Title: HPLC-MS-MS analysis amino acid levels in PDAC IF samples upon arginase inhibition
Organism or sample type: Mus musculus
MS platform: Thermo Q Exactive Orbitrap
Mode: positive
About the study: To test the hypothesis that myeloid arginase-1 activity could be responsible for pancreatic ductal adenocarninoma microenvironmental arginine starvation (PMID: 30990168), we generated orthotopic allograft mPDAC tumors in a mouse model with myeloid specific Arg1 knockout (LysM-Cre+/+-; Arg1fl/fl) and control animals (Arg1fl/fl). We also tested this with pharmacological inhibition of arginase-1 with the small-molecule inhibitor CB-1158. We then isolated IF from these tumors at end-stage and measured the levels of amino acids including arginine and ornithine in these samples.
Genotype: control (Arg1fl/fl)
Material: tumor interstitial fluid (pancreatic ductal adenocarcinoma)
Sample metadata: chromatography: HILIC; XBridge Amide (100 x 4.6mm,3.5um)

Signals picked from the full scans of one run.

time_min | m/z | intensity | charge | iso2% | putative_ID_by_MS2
6.31 | 484.206 | 2.2e7 | 1 | 3 | C16H40NO11P2+
6.31 | 489.162 | 9.5e6 | 1 | 4 | C16H36NaO11P2+
6.31 | 79.990 | 2.0e6 | - | - |
6.31 | 199.039 | 1.2e6 | 1 | - |
6.34 | 222.055 | 2.7e6 | 1 | - |
6.34 | 208.154 | 1.9e6 | 1 | - |
6.34 | 353.232 | 8.4e5 | 1 | - |
6.43 | 181.028 | 1.2e7 | 1 | 1 |
6.43 | 136.940 | 3.3e6 | - | - |
6.43 | 241.049 | 1.9e6 | 1 | - |
6.43 | 200.023 | 1.8e6 | 1 | - |
6.43 | 120.966 | 1.7e6 | 1 | 7 |
6.43 | 222.005 | 1.5e6 | 1 | - |
6.43 | 140.002 | 1.4e6 | 1 | - |
6.43 | 237.979 | 1.2e6 | 1 | 7 |
6.43 | 165.051 | 1.1e6 | 1 | 11 |
6.43 | 104.992 | 1.0e6 | - | - |
6.48 | 171.149 | 4.0e7 | 1 | - | C9H19N2O+
6.48 | 83.060 | 9.0e6 | - | - |
6.50 | 61.040 | 2.2e6 | - | - |
6.53 | 183.053 | 1.3e6 | - | - |
6.53 | 154.097 | 7.7e5 | 1 | - |
6.53 | 167.079 | 7.7e5 | 1 | - |
6.55 | 200.034 | 5.6e6 | 1 | 1 |
6.55 | 202.180 | 1.2e6 | 1 | - |
6.58 | 203.223 | 6.1e6 | 1 | - |
6.58 | 64.016 | 3.1e6 | 1 | - |
6.58 | 79.990 | 2.8e6 | - | - |
6.58 | 219.040 | 2.5e6 | 1 | - |
6.58 | 105.042 | 2.4e6 | 1 | - |
6.58 | 121.040 | 2.0e6 | - | - |
6.58 | 129.139 | 2.0e6 | 1 | - |
6.58 | 147.168 | 1.6e6 | 1 | - |
6.58 | 260.186 | 1.6e6 | 1 | - |
6.58 | 241.060 | 1.4e6 | 1 | - |
6.58 | 111.537 | 1.2e6 | - | - |
6.58 | 130.543 | 1.0e6 | - | - |
6.60 | 146.165 | 2.1e7 | 1 | - | spermidine, C7H19N3 [M+H]+
6.60 | 61.040 | 9.5e6 | 1 | - |
6.60 | 102.066 | 1.7e6 | 1 | - |
6.60 | 122.081 | 8.3e5 | - | - |
6.63 | 247.166 | 1.8e6 | 1 | - |
6.65 | 83.060 | 5.6e6 | - | - |
6.67 | 81.045 | 1.9e6 | - | - |
6.72 | 254.160 | 1.0e6 | 1 | - |
6.72 | 276.141 | 8.4e5 | 1 | - |
6.79 | 200.023 | 1.9e6 | 1 | - |
6.82 | 136.940 | 3.7e6 | 1 | 14 |
6.82 | 222.005 | 1.8e6 | 1 | - |
6.82 | 174.149 | 1.5e6 | 1 | - |
6.82 | 118.086 | 1.1e6 | - | - | C5H12NO2+
6.82 | 165.051 | 9.7e5 | 1 | - |
6.82 | 218.943 | 8.9e5 | 1 | 13 |
6.84 | 120.966 | 2.4e6 | 1 | 6 |
6.84 | 241.049 | 1.9e6 | 1 | - |
6.84 | 104.992 | 1.7e6 | 1 | - |
6.84 | 237.979 | 1.0e6 | 1 | - |
6.84 | 278.955 | 8.1e5 | 1 | 7 |
6.84 | 202.969 | 7.5e5 | 1 | 8 |
6.86 | 175.002 | 1.1e7 | 1 | 7 |
6.86 | 159.028 | 5.2e6 | 1 | 1 |
6.86 | 152.022 | 2.0e6 | 1 | 7 |
6.86 | 232.115 | 1.9e6 | 1 | - |
6.86 | 136.048 | 1.6e6 | 1 | 60 |
6.89 | 137.046 | 6.8e7 | 1 | 1 |
6.89 | 172.119 | 6.9e6 | 1 | - |
6.89 | 112.896 | 1.3e6 | - | - |
6.91 | 114.066 | 1.8e7 | 1 | 7 |
6.91 | 246.170 | 1.3e7 | 1 | - |
6.91 | 195.099 | 7.8e6 | 1 | - |
6.91 | 142.086 | 3.9e6 | 1 | - |
6.91 | 200.139 | 3.7e6 | 1 | - |
6.91 | 227.125 | 1.5e6 | - | - |
6.91 | 250.105 | 1.4e6 | 1 | - |
6.91 | 153.090 | 1.1e6 | - | - |
6.91 | 117.113 | 1.1e6 | - | - |
6.91 | 96.922 | 1.0e6 | - | - |
6.91 | 268.132 | 9.7e5 | - | - |
6.91 | 124.087 | 9.2e5 | 1 | - |
6.91 | 302.196 | 7.8e5 | 1 | - |
6.93 | 273.084 | 9.3e5 | - | - |
6.93 | 194.117 | 9.3e5 | - | - |
6.96 | 210.133 | 9.1e7 | 1 | 1 |
7.19 | 150.112 | 1.9e6 | 1 | - |
7.21 | 232.154 | 1.4e7 | 1 | 1 | C11H22NO4+
7.21 | 158.154 | 1.6e6 | 1 | - |
7.24 | 137.046 | 1.6e7 | 1 | - |
7.24 | 160.133 | 8.4e6 | 1 | - |
7.24 | 269.088 | 8.4e6 | 1 | 1 |
7.24 | 194.117 | 7.6e5 | - | - |
7.26 | 327.141 | 5.8e6 | 1 | - |
7.26 | 83.060 | 5.2e6 | - | - |
7.26 | 153.090 | 1.3e6 | - | - |
7.26 | 117.113 | 1.3e6 | - | - |
7.26 | 247.166 | 1.1e6 | - | - |
7.29 | 166.086 | 1.0e8 | 1 | - | C9H11NO2 [M+H]+
7.29 | 205.097 | 3.6e7 | 1 | 1 | Tryptophan, C11H12N2O2 [M+H]+
7.29 | 188.070 | 1.0e7 | 1 | - |
7.29 | 307.043 | 1.0e7 | 1 | 6 |
7.29 | 199.180 | 3.1e6 | 1 | - |
7.29 | 291.070 | 1.6e6 | 1 | - |
7.31 | 176.113 | 1.6e8 | 1 | - |
7.31 | 129.105 | 2.4e7 | - | - |
7.31 | 120.081 | 1.4e7 | 1 | - |
7.31 | 175.110 | 1.2e7 | - | - |
7.31 | 220.118 | 3.0e6 | 1 | - |
7.31 | 128.101 | 1.8e6 | - | - |
7.31 | 229.154 | 8.2e5 | 1 | - |
7.31 | 169.084 | 7.9e5 | - | - |
7.33 | 86.096 | 9.5e6 | 1 | - |
7.33 | 64.016 | 2.5e6 | - | - |
7.35 | 185.165 | 1.2e7 | 1 | - |
7.35 | 139.125 | 1.0e6 | - | - |
7.35 | 112.896 | 1.0e6 | - | - |
7.38 | 132.102 | 2.2e8 | 1 | - |
7.38 | 133.105 | 1.4e7 | 1 | - |
7.38 | 86.096 | 1.4e7 | 1 | - |
7.38 | 138.116 | 6.5e6 | - | - |
7.38 | 79.990 | 2.0e6 | - | - |
7.38 | 96.922 | 9.0e5 | - | - |
7.40 | 116.071 | 1.8e6 | - | - |
7.40 | 81.045 | 1.3e6 | - | - |
7.40 | 150.977 | 1.3e6 | - | - |
7.40 | 135.003 | 1.2e6 | - | - |
7.40 | 139.123 | 9.5e5 | - | - |
7.40 | 139.113 | 9.3e5 | - | - |
7.43 | 243.099 | 8.6e6 | 1 | 1 |
7.43 | 265.081 | 2.0e6 | 1 | - |
7.43 | 281.055 | 1.8e6 | 1 | - |
7.43 | 146.117 | 8.4e5 | - | - |
7.45 | 105.042 | 1.5e6 | - | - |
7.45 | 173.128 | 1.1e6 | - | - |
7.47 | 202.118 | 1.9e6 | 1 | - |
7.47 | 90.055 | 1.5e6 | - | - |
7.50 | 218.138 | 2.9e7 | 1 | 1 |
7.50 | 92.110 | 8.5e6 | - | - |
7.50 | 244.093 | 1.3e6 | 1 | - |
7.50 | 122.081 | 1.2e6 | - | - |
7.50 | 132.097 | 9.6e5 | - | - |
7.52 | 139.119 | 1.5e8 | 1 | - |
7.52 | 146.165 | 1.7e7 | 1 | - | spermidine, C7H19N3 [M+H]+
7.52 | 86.096 | 8.7e6 | - | - |
7.52 | 83.060 | 5.6e6 | - | - |
7.52 | 282.048 | 1.1e6 | 1 | 10 |
7.54 | 134.117 | 1.1e6 | - | - |
7.57 | 92.110 | 9.1e6 | - | - |
7.59 | 129.139 | 1.6e6 | - | - |
7.59 | 199.057 | 1.2e6 | - | - |
7.59 | 183.083 | 9.8e5 | - | - |
7.59 | 192.039 | 7.6e5 | 1 | 9 |
7.61 | 79.990 | 2.2e6 | - | - |
7.61 | 134.117 | 1.7e6 | 1 | - |
7.61 | 130.086 | 1.3e6 | 1 | - |
7.64 | 64.016 | 3.1e6 | - | - |
7.64 | 105.042 | 1.8e6 | - | - |
7.64 | 262.164 | 1.0e6 | 1 | - |
7.66 | 203.223 | 6.2e6 | 1 | - |
7.68 | 156.072 | 9.0e7 | - | - |
7.68 | 150.058 | 5.4e7 | 1 | 4 | Methionine, C5H11NO2S [M+H]+
7.68 | 138.048 | 9.2e6 | - | - |
7.68 | 181.028 | 7.5e6 | 1 | - |
7.68 | 133.032 | 6.7e6 | 1 | 4 |
7.68 | 155.069 | 4.2e6 | - | - |
7.68 | 158.068 | 4.1e6 | - | - |
7.68 | 118.081 | 1.8e6 | - | - |
7.68 | 216.010 | 1.5e6 | - | - |
7.68 | 200.036 | 1.4e6 | - | - |
7.68 | 263.244 | 1.2e6 | 1 | - |
7.68 | 209.996 | 1.0e6 | 1 | - |
7.68 | 194.022 | 8.5e5 | - | - |
7.68 | 104.053 | 8.4e5 | - | - |
7.71 | 109.063 | 1.6e6 | - | - |
7.71 | 320.301 | 9.0e5 | 1 | - |
7.73 | 257.147 | 4.4e6 | 1 | - |
7.73 | 273.121 | 2.4e6 | 1 | 8 |
7.76 | 118.086 | 3.2e8 | 1 | - |
7.76 | 176.139 | 5.4e7 | 1 | - |
7.76 | 156.042 | 4.1e7 | 1 | 7 |
7.76 | 140.068 | 2.9e7 | 1 | - |
7.76 | 119.089 | 1.6e7 | 1 | 1 |
7.76 | 235.165 | 2.3e6 | 1 | - |
7.76 | 136.940 | 2.1e6 | - | - |
7.76 | 200.023 | 1.7e6 | - | - |
7.76 | 104.992 | 1.3e6 | - | - |
7.78 | 144.102 | 6.3e6 | 1 | - |
7.78 | 241.049 | 1.6e6 | - | - |
7.78 | 122.097 | 1.6e6 | - | - |
7.78 | 86.096 | 1.5e6 | - | - |
7.78 | 120.966 | 1.5e6 | - | - |
7.78 | 202.155 | 1.3e6 | 1 | 6 |
7.78 | 222.005 | 9.2e5 | 1 | - |
7.80 | 321.201 | 9.3e5 | 1 | - |
7.83 | 204.123 | 8.4e7 | 1 | 1 | C9H18NO4+
7.83 | 221.186 | 2.2e7 | 1 | - |
7.83 | 226.105 | 3.2e6 | 1 | - |
7.83 | 242.078 | 3.0e6 | 1 | - |
7.83 | 222.055 | 1.4e6 | - | - |
7.85 | 104.107 | 1.6e8 | - | - |
7.85 | 145.099 | 2.1e6 | - | - |
7.87 | 192.108 | 3.7e7 | - | - |
7.87 | 182.081 | 2.2e7 | 1 | - | C9H12NO3+
7.87 | 72.081 | 4.8e6 | - | - |
7.87 | 191.105 | 2.4e6 | - | - |
7.87 | 136.076 | 1.8e6 | 1 | - |
7.90 | 165.054 | 1.8e6 | 1 | - |
7.90 | 148.097 | 1.7e6 | 1 | - |
7.90 | 243.183 | 1.3e6 | 1 | 31 |
7.92 | 104.107 | 2.4e8 | 1 | - |
7.92 | 174.085 | 2.3e6 | - | - |
7.92 | 185.959 | 1.8e6 | - | - |
7.92 | 169.986 | 8.8e5 | - | - |
7.92 | 201.933 | 8.6e5 | - | - |
7.92 | 248.149 | 8.0e5 | 1 | - |
7.94 | 124.100 | 5.2e7 | 1 | - |
7.94 | 72.081 | 8.5e6 | 1 | - |
7.94 | 138.055 | 6.1e6 | 1 | - |
7.94 | 77.091 | 4.4e6 | - | - |
7.94 | 243.100 | 3.6e6 | 1 | 5 |
7.94 | 64.016 | 2.2e6 | - | - |
7.94 | 123.097 | 1.7e6 | - | - |
7.94 | 317.122 | 1.3e6 | - | - |
7.94 | 126.016 | 1.3e6 | - | - |
7.94 | 159.113 | 9.1e5 | - | - |
7.94 | 307.095 | 8.3e5 | - | - |
7.97 | 249.114 | 2.1e6 | - | - |
7.97 | 493.129 | 7.7e5 | 1 | - |
7.99 | 116.071 | 2.2e7 | - | - |
7.99 | 122.084 | 1.4e7 | - | - |
8.01 | 126.022 | 3.8e8 | 1 | 3 |
8.01 | 251.036 | 2.7e7 | 1 | 7 |
8.01 | 167.048 | 1.2e7 | 1 | 4 |
8.01 | 148.004 | 1.1e7 | 1 | - |
8.01 | 163.978 | 8.8e6 | 1 | 5 |
8.01 | 127.025 | 8.5e6 | - | - |
8.01 | 376.050 | 8.2e6 | 1 | 10 |
8.01 | 104.071 | 7.4e6 | 1 | - |
8.01 | 127.021 | 2.7e6 | - | - |
8.01 | 398.032 | 1.9e6 | 1 | 11 |
8.01 | 108.011 | 1.5e6 | - | - |
8.01 | 414.008 | 1.4e6 | 1 | 18 |
8.01 | 393.077 | 1.3e6 | 1 | 12 |
8.01 | 127.019 | 1.1e6 | - | - |
8.01 | 246.022 | 8.0e5 | - | - |
8.01 | 273.018 | 7.8e5 | - | - |
8.04 | 143.048 | 2.1e7 | 1 | 4 |
8.04 | 72.081 | 5.3e6 | - | - |
8.06 | 75.076 | 2.8e6 | - | - |
8.09 | 70.065 | 7.0e6 | 1 | - |
8.09 | 126.026 | 1.6e6 | - | - |
8.11 | 241.085 | 3.6e6 | 1 | 4 |
8.11 | 247.099 | 2.0e6 | - | - |
8.11 | 491.114 | 7.8e5 | 1 | 10 |
8.13 | 116.070 | 2.0e8 | 1 | - | C5H10NO2+
8.13 | 122.084 | 1.3e8 | 1 | - |
8.13 | 117.074 | 1.1e7 | 1 | - |
8.13 | 121.081 | 4.8e6 | - | - |
8.13 | 130.086 | 3.4e6 | 1 | - |
8.13 | 121.087 | 7.8e5 | - | - |
8.16 | 104.103 | 1.4e6 | - | - |
8.16 | 247.057 | 1.2e6 | 1 | - |
8.18 | 132.102 | 9.0e6 | - | - | C6H14NO2+
8.18 | 104.111 | 1.4e6 | - | - |
8.25 | 83.060 | 4.5e6 | - | - |
8.28 | 230.095 | 1.4e7 | 1 | 4 |
8.28 | 104.109 | 3.1e6 | - | - |
8.28 | 166.107 | 1.9e6 | 1 | - |
8.28 | 104.111 | 9.9e5 | - | - |
8.30 | 268.051 | 1.0e7 | 1 | 8 |
8.30 | 252.077 | 4.0e6 | 1 | 4 |
8.35 | 81.045 | 1.3e6 | - | - |
8.37 | 282.119 | 8.1e5 | 1 | - |
8.39 | 146.165 | 4.2e6 | 1 | - |
8.42 | 81.045 | 1.4e6 | - | - |
8.44 | 241.154 | 1.5e6 | 1 | - |
8.44 | 136.940 | 1.1e6 | - | - |
8.44 | 120.966 | 1.0e6 | - | - |
8.44 | 104.992 | 9.8e5 | - | - |
8.47 | 110.027 | 5.3e6 | 1 | 5 |
8.47 | 64.016 | 2.3e6 | - | - |
8.47 | 175.107 | 1.5e6 | - | - |
8.47 | 247.166 | 1.4e6 | 1 | - |
8.49 | 90.055 | 2.3e7 | - | - |
8.49 | 83.060 | 5.0e6 | - | - |
8.49 | 146.081 | 8.9e5 | - | - |
8.52 | 132.077 | 2.1e8 | - | - |
8.52 | 184.094 | 3.5e6 | 1 | - |
8.54 | 162.112 | 3.3e8 | 1 | - | C7H16NO3+
8.54 | 200.068 | 3.6e6 | 1 | 6 |
8.54 | 133.074 | 2.2e6 | - | - |
8.56 | 94.062 | 8.8e6 | - | - |
8.56 | 132.067 | 7.7e6 | 1 | - |
8.56 | 323.217 | 1.1e6 | 1 | - |
8.56 | 163.110 | 1.0e6 | - | - |
8.58 | 170.032 | 1.2e7 | 1 | 6 |
8.61 | 132.077 | 3.3e8 | 1 | - |
8.61 | 90.055 | 5.0e7 | 1 | - |
8.61 | 133.080 | 1.4e7 | 1 | - |
8.61 | 94.062 | 1.3e7 | - | - |
8.61 | 154.059 | 9.2e6 | 1 | - |
8.61 | 133.074 | 3.5e6 | 1 | - |
8.61 | 136.048 | 2.0e6 | 1 | - |
8.61 | 91.058 | 1.5e6 | 1 | 12 |
8.63 | 263.146 | 1.7e7 | 1 | 1 |
8.66 | 132.071 | 2.0e6 | - | - |
8.66 | 74.060 | 1.5e6 | - | - |
8.66 | 411.161 | 9.5e5 | 1 | - |
8.66 | 132.070 | 7.8e5 | - | - |
8.66 | 131.082 | 7.6e5 | - | - |
8.68 | 190.130 | 8.8e5 | - | - |
8.68 | 419.215 | 7.7e5 | - | - |
8.70 | 296.065 | 2.9e7 | 1 | 6 |
8.70 | 120.065 | 2.5e7 | 1 | 1 | C4H10NO3+
8.70 | 389.179 | 2.5e7 | 1 | 2 |
8.70 | 280.092 | 2.4e7 | 1 | 1 |
8.70 | 125.076 | 2.0e7 | - | - |
8.70 | 114.066 | 3.3e6 | - | - |
8.70 | 102.055 | 2.9e6 | - | - |
8.70 | 229.154 | 1.4e6 | 1 | - |
8.70 | 107.065 | 1.0e6 | - | - |
8.70 | 148.053 | 7.9e5 | - | - |
8.70 | 180.086 | 7.7e5 | - | - |
8.73 | 258.110 | 4.2e8 | 1 | 1 |
8.73 | 83.060 | 6.3e6 | - | - |
8.73 | 172.067 | 3.2e6 | - | - |
8.73 | 166.053 | 2.2e6 | 1 | - |
8.73 | 136.064 | 1.9e6 | - | - |
8.73 | 148.054 | 1.3e6 | - | - |
8.73 | 74.060 | 1.3e6 | - | - |
8.75 | 149.057 | 8.1e5 | - | - |
8.78 | 148.060 | 1.9e8 | 1 | 1 | glutamic acid, C5H9NO4 [M+H]+
8.78 | 154.074 | 2.5e7 | - | - |
8.78 | 118.061 | 6.1e6 | 1 | - |
8.78 | 316.163 | 5.3e6 | 1 | - |
8.78 | 258.124 | 2.0e6 | - | - |
8.78 | 258.121 | 1.2e6 | - | - |
8.78 | 258.128 | 1.2e6 | - | - |
8.78 | 153.071 | 9.6e5 | - | - |
8.78 | 146.092 | 9.2e5 | - | - |
8.80 | 333.178 | 2.9e6 | 1 | - |
8.80 | 104.071 | 2.0e6 | 1 | - |
8.80 | 207.145 | 1.1e6 | 1 | - |
8.83 | 76.076 | 1.8e7 | - | - |
8.83 | 76.039 | 6.4e6 | 1 | - |
8.83 | 116.071 | 5.1e6 | - | - |
8.83 | 84.044 | 2.3e6 | - | - |
8.83 | 129.066 | 8.7e5 | - | - |
8.85 | 137.071 | 3.7e6 | 1 | - |
8.85 | 171.076 | 3.0e6 | 1 | - |
8.85 | 79.043 | 1.3e6 | - | - |
8.87 | 130.050 | 6.4e7 | 1 | - |
8.87 | 76.076 | 3.2e7 | 1 | - |
8.87 | 162.076 | 6.2e6 | 1 | - |
8.87 | 185.032 | 2.6e6 | 1 | 5 |
8.87 | 169.058 | 2.0e6 | 1 | - |
8.90 | 147.076 | 1.5e8 | 1 | 1 | C5H10N2O3 [M+H]+
8.90 | 216.063 | 2.9e7 | 1 | 1 |
8.90 | 134.045 | 9.8e6 | 1 | - | C4H7NO4 [M+H]+
8.90 | 148.079 | 8.8e6 | 1 | 1 |
8.90 | 139.055 | 3.1e6 | - | - |
8.90 | 238.045 | 2.7e6 | 1 | - |
8.90 | 254.019 | 1.9e6 | 1 | 6 |
8.90 | 198.052 | 1.0e6 | - | - |
8.90 | 101.071 | 9.5e5 | - | - |
8.90 | 362.131 | 7.6e5 | 1 | - |
8.92 | 151.144 | 5.7e7 | 1 | - |
8.92 | 146.117 | 5.4e7 | 1 | - |
8.92 | 165.088 | 3.8e7 | - | - |
8.92 | 348.069 | 3.7e6 | 1 | - |
8.94 | 76.076 | 3.8e7 | 1 | - |
8.94 | 116.070 | 5.1e6 | 1 | 2 |
8.94 | 117.084 | 8.9e5 | - | - |
8.97 | 396.174 | 1.1e6 | - | - |
8.99 | 165.088 | 6.1e7 | 1 | - |
8.99 | 156.077 | 4.3e7 | 1 | 1 | histidine, C6H9N3O2 [M+H]+
8.99 | 118.079 | 2.9e6 | - | - |
8.99 | 110.071 | 1.3e6 | 1 | - |
9.02 | 181.119 | 1.5e8 | 1 | 1 |
9.02 | 160.133 | 1.5e8 | 1 | - | C8H18NO2+
9.02 | 164.093 | 3.5e7 | 1 | 1 |
9.02 | 133.061 | 1.4e7 | 1 | - |
9.02 | 176.103 | 1.2e7 | 1 | 1 |
9.02 | 203.101 | 8.7e6 | 1 | 1 |
9.02 | 180.116 | 5.1e6 | - | - |
9.02 | 106.050 | 4.2e6 | 1 | - |
9.02 | 110.057 | 4.1e6 | - | - |
9.02 | 361.231 | 3.1e6 | - | - |
9.02 | 114.066 | 2.8e6 | - | - |
9.02 | 159.076 | 2.6e6 | 1 | 3 |
9.02 | 170.092 | 2.5e6 | 1 | - |
9.02 | 182.116 | 1.8e6 | - | - |
9.02 | 163.090 | 1.1e6 | - | - |
9.02 | 60.045 | 8.5e5 | - | - |
9.04 | 117.084 | 1.5e6 | - | - |
9.04 | 120.966 | 8.4e5 | - | - |
9.04 | 239.172 | 8.1e5 | - | - |
9.06 | 120.103 | 2.6e6 | - | - |
9.06 | 74.079 | 1.2e6 | - | - |
9.09 | 219.075 | 4.6e7 | 1 | 7 |
9.09 | 146.165 | 4.4e6 | 1 | - |
9.09 | 79.990 | 4.4e6 | - | - |
